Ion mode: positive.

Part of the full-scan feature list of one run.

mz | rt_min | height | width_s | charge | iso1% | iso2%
537.722 | 17.92 | 1.0e1 | 3 | - | - | -
126.969 | 17.93 | 2.8e1 | 10 | - | - | -
138.994 | 17.93 | 2.2e1 | 3 | - | - | -
566.721 | 17.93 | 1.4e1 | 7 | - | - | -
346.793 | 17.93 | 7.1e0 | 4 | - | - | -
113.015 | 17.93 | 7.1e0 | 8 | - | - | -
140.959 | 17.94 | 2.9e1 | 5 | - | - | -
146.975 | 17.94 | 2.1e1 | 4 | - | - | -
521.727 | 17.94 | 1.2e1 | 7 | - | - | -
277.855 | 17.94 | 9.1e0 | 3 | - | - | -
512.830 | 17.94 | 3.9e1 | 8 | - | - | -
256.896 | 17.94 | 3.4e1 | 4 | - | - | -
117.937 | 17.94 | 2.8e1 | 15 | - | - | -
100.509 | 17.94 | 2.0e1 | 2 | - | - | -
304.898 | 17.95 | 4.7e1 | 8 | - | - | -
163.991 | 17.95 | 1.7e1 | 6 | - | - | -
380.797 | 17.95 | 9.1e0 | 6 | - | - | -
137.988 | 17.96 | 2.8e1 | 6 | - | - | -
134.479 | 17.96 | 8.1e0 | 3 | - | - | -
126.963 | 17.97 | 2.9e1 | 8 | - | - | -
642.652 | 17.97 | 8.1e0 | 4 | - | - | -
112.960 | 17.98 | 4.8e1 | 11 | - | - | -
109.021 | 17.98 | 1.8e1 | 10 | - | - | -
130.014 | 17.98 | 7.1e0 | 5 | - | - | -
288.901 | 17.99 | 1.6e1 | 5 | - | - | -
136.462 | 17.99 | 1.5e1 | 8 | - | - | -
103.956 | 17.99 | 9.0e0 | 9 | - | - | -
509.727 | 17.99 | 2.4e1 | 6 | - | - | -
129.958 | 17.99 | 2.1e1 | 10 | - | - | -
285.900 | 18.00 | 2.0e1 | 4 | - | - | -
176.976 | 18.00 | 1.4e1 | 3 | - | - | -
111.523 | 18.00 | 1.2e1 | 8 | - | - | -
143.963 | 18.01 | 3.3e1 | 5 | - | - | -
146.979 | 18.01 | 2.5e1 | 4 | - | - | -
185.921 | 18.01 | 1.1e1 | 7 | - | - | -
481.734 | 18.01 | 9.1e0 | 6 | - | - | -
127.458 | 18.02 | 1.7e1 | 11 | - | - | -
148.470 | 18.02 | 1.3e1 | 12 | - | - | -
145.981 | 18.02 | 1.1e1 | 4 | - | - | -
122.966 | 18.02 | 6.1e0 | 4 | - | - | -
259.894 | 18.03 | 5.3e1 | 5 | - | - | -
453.789 | 18.03 | 5.0e1 | 5 | - | - | -
318.796 | 18.03 | 2.8e1 | 8 | - | - | -
299.899 | 18.03 | 2.4e1 | 6 | - | - | -
262.859 | 18.03 | 2.3e1 | 8 | - | - | -
144.985 | 18.03 | 2.0e1 | 8 | - | - | -
525.728 | 18.03 | 2.0e1 | 6 | - | - | -
153.951 | 18.03 | 1.0e1 | 4 | - | - | -
145.936 | 18.04 | 3.7e1 | 4 | - | - | -
100.507 | 18.04 | 1.0e1 | 4 | - | - | -
296.833 | 18.04 | 9.6e0 | 5 | - | - | -
109.025 | 18.05 | 1.7e1 | 7 | - | - | -
480.727 | 18.05 | 3.8e1 | 10 | - | - | -
305.896 | 18.05 | 1.6e1 | 7 | - | - | -
410.777 | 18.05 | 1.4e1 | 6 | - | - | -
108.965 | 18.05 | 7.1e0 | 5 | - | - | -
131.977 | 18.06 | 1.7e1 | 3 | - | - | -
180.994 | 18.06 | 1.6e1 | 3 | - | - | -
146.972 | 18.07 | 1.4e1 | 5 | - | - | -
414.751 | 18.07 | 1.2e1 | 3 | - | - | -
131.934 | 18.07 | 8.9e0 | 4 | - | - | -
288.889 | 18.08 | 1.8e1 | 5 | - | - | -
171.997 | 18.09 | 3.8e1 | 7 | - | - | -
276.902 | 18.09 | 3.3e1 | 10 | - | - | -
218.872 | 18.09 | 1.6e1 | 5 | - | - | -
262.870 | 18.09 | 1.6e1 | 5 | - | - | -
263.869 | 18.10 | 3.7e1 | 12 | - | - | -
149.953 | 18.10 | 2.4e1 | 4 | - | - | -
318.804 | 18.10 | 3.2e1 | 3 | - | - | -
140.960 | 18.10 | 2.0e1 | 7 | - | - | -
248.876 | 18.10 | 1.1e1 | 3 | - | - | -
217.861 | 18.11 | 1.4e1 | 5 | - | - | -
193.922 | 18.11 | 1.2e1 | 5 | - | - | -
185.924 | 18.12 | 1.4e1 | 13 | - | - | -
129.958 | 18.12 | 8.4e0 | 4 | - | - | -
180.988 | 18.12 | 8.1e0 | 3 | - | - | -
125.473 | 18.12 | 8.1e0 | 6 | - | - | -
115.971 | 18.13 | 4.9e1 | 7 | - | - | -
100.511 | 18.13 | 1.9e1 | 13 | - | - | -
406.800 | 18.13 | 1.8e1 | 9 | - | - | -
131.971 | 18.13 | 1.6e1 | 6 | - | - | -
277.871 | 18.13 | 1.1e1 | 5 | - | - | -
235.887 | 18.13 | 7.0e0 | 4 | - | - | -
213.894 | 18.15 | 1.0e1 | 4 | - | - | -
100.017 | 18.16 | 8.1e0 | 5 | - | - | -
151.954 | 18.16 | 8.1e0 | 3 | - | - | -
242.891 | 18.16 | 7.7e0 | 5 | - | - | -
234.870 | 18.16 | 7.1e0 | 4 | - | - | -
259.892 | 18.17 | 3.7e1 | 9 | - | - | -
303.886 | 18.18 | 2.9e1 | 3 | - | - | -
112.957 | 18.18 | 1.9e1 | 6 | - | - | -
140.959 | 18.18 | 1.7e1 | 3 | - | - | -
294.860 | 18.18 | 9.5e0 | 4 | - | - | -
143.961 | 18.19 | 4.0e1 | 6 | - | - | -
115.967 | 18.19 | 2.8e1 | 4 | - | - | -
127.457 | 18.19 | 6.1e0 | 4 | - | - | -
108.963 | 18.20 | 1.0e1 | 8 | - | - | -
180.995 | 18.20 | 9.4e0 | 4 | - | - | -
270.896 | 18.20 | 8.1e0 | 5 | - | - | -
263.873 | 18.21 | 3.7e1 | 5 | - | - | -
201.009 | 18.21 | 1.0e1 | 5 | - | - | -
525.709 | 18.21 | 7.1e0 | 3 | - | - | -
125.970 | 18.21 | 7.1e0 | 4 | - | - | -
304.886 | 18.22 | 2.2e1 | 7 | - | - | -
217.865 | 18.22 | 1.0e1 | 7 | - | - | -
171.996 | 18.23 | 1.6e1 | 5 | - | - | -
509.728 | 18.23 | 1.2e1 | 4 | - | - | -
114.970 | 18.24 | 4.0e1 | 8 | - | - | -
131.973 | 18.24 | 1.2e1 | 4 | - | - | -
364.786 | 18.24 | 9.1e0 | 3 | - | - | -
118.941 | 18.25 | 7.1e0 | 3 | - | - | -
304.902 | 18.26 | 1.5e1 | 5 | - | - | -
176.983 | 18.26 | 6.6e0 | 4 | - | - | -
140.997 | 18.27 | 1.0e1 | 5 | - | - | -
145.934 | 18.29 | 2.5e1 | 4 | - | - | -
235.872 | 18.29 | 1.3e1 | 3 | - | - | -
131.978 | 18.31 | 6.1e0 | 3 | - | - | -
111.972 | 18.32 | 4.2e1 | 12 | - | - | -
334.874 | 18.32 | 7.1e0 | 3 | - | - | -
100.938 | 18.32 | 6.1e0 | 4 | - | - | -
135.946 | 18.33 | 1.0e1 | 9 | - | - | -
254.880 | 18.33 | 6.7e0 | 4 | - | - | -
159.970 | 18.35 | 3.4e1 | 14 | - | - | -
275.888 | 18.35 | 1.4e1 | 4 | - | - | -
149.958 | 18.35 | 1.1e1 | 7 | - | - | -
182.984 | 18.36 | 4.9e1 | 3 | - | - | -
115.971 | 18.36 | 2.1e1 | 4 | - | - | -
142.968 | 18.38 | 5.4e1 | 6 | - | - | -
236.943 | 18.38 | 8.2e0 | 6 | - | - | -
117.939 | 18.39 | 2.7e1 | 17 | - | - | -
142.964 | 18.40 | 5.0e1 | 8 | - | - | -
184.987 | 18.41 | 1.0e1 | 7 | - | - | -
114.969 | 18.43 | 3.1e1 | 12 | - | - | -
140.961 | 18.43 | 9.2e0 | 7 | - | - | -
139.968 | 18.47 | 4.6e1 | 15 | - | - | -
143.960 | 18.47 | 3.3e1 | 9 | - | - | -
158.006 | 18.47 | 7.5e0 | 5 | - | - | -
258.884 | 18.50 | 4.9e1 | 5 | - | - | -
244.867 | 18.50 | 6.4e0 | 3 | - | - | -
263.868 | 18.52 | 2.3e1 | 12 | - | - | -
107.954 | 18.53 | 1.3e1 | 7 | - | - | -
145.933 | 18.54 | 3.6e1 | 6 | - | - | -
363.799 | 18.54 | 1.3e1 | 2 | - | - | -
154.968 | 18.54 | 1.1e1 | 7 | - | - | -
184.983 | 18.54 | 9.1e0 | 4 | - | - | -
304.893 | 18.55 | 9.1e0 | 4 | - | - | -
182.986 | 18.57 | 2.1e1 | 5 | - | - | -
107.949 | 18.57 | 1.6e1 | 6 | - | - | -
158.008 | 18.58 | 1.4e1 | 2 | - | - | -
142.962 | 18.59 | 3.5e1 | 4 | - | - | -
142.967 | 18.60 | 3.7e1 | 8 | - | - | -
118.947 | 18.61 | 3.8e1 | 6 | 1 | 8 | -
111.969 | 18.61 | 1.1e1 | 5 | - | - | -
186.965 | 18.63 | 3.1e1 | 4 | - | - | -
186.961 | 18.65 | 3.2e1 | 4 | - | - | -
143.963 | 18.65 | 4.1e1 | 15 | - | - | -
128.953 | 18.66 | 4.2e1 | 5 | - | - | -
258.890 | 18.67 | 3.3e1 | 4 | - | - | -
159.968 | 18.67 | 1.9e1 | 5 | - | - | -
116.947 | 18.67 | 7.1e0 | 3 | - | - | -
130.970 | 18.68 | 4.5e1 | 34 | - | - | -
118.943 | 18.68 | 3.3e1 | 4 | - | - | -
158.003 | 18.70 | 9.1e0 | 3 | - | - | -
140.995 | 18.70 | 8.1e0 | 5 | - | - | -
128.957 | 18.71 | 4.0e1 | 5 | - | - | -
408.783 | 18.71 | 1.6e1 | 5 | - | - | -
111.977 | 18.71 | 1.5e1 | 3 | - | - | -
142.962 | 18.72 | 3.0e1 | 7 | - | - | -
118.946 | 18.73 | 4.7e1 | 4 | - | - | -
246.864 | 18.75 | 2.1e1 | 9 | - | - | -
235.871 | 18.75 | 9.1e0 | 3 | - | - | -
143.965 | 18.76 | 2.8e1 | 8 | - | - | -
146.943 | 18.76 | 1.7e1 | 4 | - | - | -
101.972 | 18.77 | 1.0e1 | 4 | - | - | -
195.914 | 18.77 | 6.8e0 | 4 | - | - | -
186.963 | 18.78 | 3.5e1 | 11 | - | - | -
408.785 | 18.78 | 1.4e1 | 5 | - | - | -
259.886 | 18.78 | 9.1e0 | 4 | - | - | -
111.971 | 18.80 | 8.7e0 | 12 | - | - | -
102.091 | 18.81 | 8.1e0 | 2 | - | - | -
159.966 | 18.81 | 1.3e1 | 4 | - | - | -
139.968 | 18.82 | 2.2e1 | 6 | - | - | -
142.964 | 18.83 | 3.5e1 | 7 | - | - | -
140.963 | 18.83 | 7.1e0 | 3 | - | - | -
184.985 | 18.84 | 9.1e0 | 2 | - | - | -
146.939 | 18.85 | 1.9e1 | 5 | - | - | -
182.990 | 18.85 | 1.1e1 | 4 | - | - | -
128.953 | 18.87 | 3.8e1 | 20 | - | - | -
156.971 | 18.87 | 7.1e0 | 9 | - | - | -
118.943 | 18.91 | 3.6e1 | 11 | - | - | -
143.961 | 18.91 | 2.9e1 | 9 | - | - | -
140.994 | 18.92 | 6.1e0 | 6 | - | - | -
142.967 | 18.93 | 2.4e1 | 3 | - | - | -
146.942 | 18.93 | 1.9e1 | 4 | - | - | -
114.973 | 18.93 | 1.4e1 | 8 | - | - | -
145.932 | 18.94 | 3.5e1 | 5 | - | - | -
281.049 | 18.94 | 8.1e0 | 4 | - | - | -
163.944 | 18.95 | 1.9e1 | 8 | - | - | -
112.958 | 18.95 | 7.1e0 | 8 | - | - | -
117.937 | 18.98 | 2.7e1 | 13 | - | - | -
139.972 | 18.98 | 1.8e1 | 4 | - | - | -
158.005 | 18.98 | 7.1e0 | 7 | - | - | -
453.780 | 18.99 | 6.3e0 | 6 | - | - | -
182.984 | 19.02 | 1.1e1 | 4 | - | - | -
145.931 | 19.04 | 3.0e1 | 4 | - | - | -
143.965 | 19.04 | 2.6e1 | 2 | - | - | -
107.951 | 19.04 | 1.3e1 | 6 | - | - | -
101.973 | 19.04 | 6.5e0 | 4 | - | - | -
146.943 | 19.05 | 1.4e1 | 4 | - | - | -
156.970 | 19.05 | 1.1e1 | 4 | - | - | -
139.967 | 19.06 | 1.9e1 | 2 | - | - | -
143.960 | 19.08 | 2.8e1 | 11 | - | - | -
107.955 | 19.09 | 1.3e1 | 9 | - | - | -
163.940 | 19.09 | 1.4e1 | 6 | - | - | -
135.950 | 19.10 | 2.4e1 | 7 | - | - | -
126.964 | 19.11 | 7.1e0 | 5 | - | - | -
100.929 | 19.12 | 8.1e0 | 7 | - | - | -
195.915 | 19.13 | 7.1e0 | 6 | - | - | -
126.964 | 19.14 | 7.1e0 | 5 | - | - | -
128.954 | 19.17 | 3.4e1 | 18 | - | - | -
258.888 | 19.18 | 1.5e1 | 10 | - | - | -
163.946 | 19.19 | 1.3e1 | 3 | - | - | -
117.939 | 19.20 | 2.9e1 | 11 | - | - | -
135.946 | 19.25 | 2.4e1 | 6 | - | - | -
145.931 | 19.26 | 3.5e1 | 11 | - | - | -
163.941 | 19.29 | 1.5e1 | 4 | - | - | -
139.961 | 19.31 | 1.3e1 | 3 | - | - | -
117.934 | 19.31 | 2.6e1 | 6 | - | - | -
146.941 | 19.31 | 1.5e1 | 3 | - | - | -
107.951 | 19.33 | 2.2e1 | 5 | - | - | -
117.938 | 19.36 | 2.3e1 | 9 | - | - | -
142.965 | 19.36 | 1.6e1 | 11 | - | - | -
139.967 | 19.36 | 2.1e1 | 6 | - | - | -
263.870 | 19.36 | 8.1e0 | 4 | - | - | -
102.092 | 19.36 | 7.1e0 | 3 | - | - | -
186.963 | 19.42 | 3.7e1 | 13 | - | - | -
135.950 | 19.42 | 1.7e1 | 3 | - | - | -
